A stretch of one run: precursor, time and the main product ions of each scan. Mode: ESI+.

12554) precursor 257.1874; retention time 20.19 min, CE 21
54.9123=11
128.1501=7
141.1731=8
194.0091=11
195.0128=21
196.0062=12
237.2149=9
257.1875=999

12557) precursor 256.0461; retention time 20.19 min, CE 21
194.0094=593
256.0461=999

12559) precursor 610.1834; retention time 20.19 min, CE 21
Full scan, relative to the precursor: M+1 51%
74.0964=111
179.0146=88
203.9087=100
239.0967=124
299.0620=103
355.0701=878
384.2719=102
536.2803=91
536.3837=91
537.5358=106
610.1827=999

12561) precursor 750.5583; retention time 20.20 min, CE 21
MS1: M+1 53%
88.1120=999
750.5581=593

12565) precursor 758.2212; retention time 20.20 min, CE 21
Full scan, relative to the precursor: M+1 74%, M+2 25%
85.0004=34
149.0448=80
167.0551=50
221.0844=87
239.0955=38
281.0514=136
299.0620=264
341.0181=89
355.0689=110
359.0276=136
415.0364=113
429.0875=98
503.1068=102
758.2209=999

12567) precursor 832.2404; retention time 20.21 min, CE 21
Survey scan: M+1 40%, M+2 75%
87.0385=45
221.0842=102
239.0942=68
281.0516=77
299.0617=159
355.0707=628
361.2904=48
415.0366=57
429.0888=77
518.4424=47
556.9764=44
768.4409=59
832.2398=999

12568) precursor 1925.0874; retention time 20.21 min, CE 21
157.7939=823
179.0152=834
336.6015=845
366.1624=877
393.7842=834
491.1187=999
555.4180=881
815.1324=928
1329.7990=921

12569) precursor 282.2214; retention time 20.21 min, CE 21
52.9834=42
69.9234=44
90.9765=45
112.9329=41
279.0597=44
282.2217=999

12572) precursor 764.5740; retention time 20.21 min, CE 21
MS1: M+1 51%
102.1276=999
764.5740=368

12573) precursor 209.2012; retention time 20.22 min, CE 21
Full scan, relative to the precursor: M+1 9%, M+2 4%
149.0233=38
167.0338=6
209.2010=999

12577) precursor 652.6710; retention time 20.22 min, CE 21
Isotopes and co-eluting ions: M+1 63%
83.8649=61
88.1121=999
92.0739=69
106.9133=69
109.0774=51
344.6983=66
367.6647=55
430.7031=67
565.5686=85
593.5978=79
652.6713=247

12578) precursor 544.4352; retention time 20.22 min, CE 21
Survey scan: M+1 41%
116.0512=831
117.1264=766
123.8814=758
125.0417=790
173.1854=835
259.8871=811
306.1122=999
311.1551=901
528.2733=834

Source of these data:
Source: Homo sapiens; human cytomegalovirus
Mass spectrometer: Thermo Orbitrap Exploris 240
Study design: Human foreskin fibroblasts infected with HCMV were treated with the viral DNA synthesis inhibitor phosphonoacetic acid or water vehicle. The study tests whether late viral gene expression is required for the increase in phosphatidylcholine lipids seen in infection.
Treatment: HCMV infection with vehicle (water)
Time: 72 hours post infection
Method: positive mode, reversed phase C18
Strain: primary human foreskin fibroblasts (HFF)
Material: cultured primary fibroblast cells
Study: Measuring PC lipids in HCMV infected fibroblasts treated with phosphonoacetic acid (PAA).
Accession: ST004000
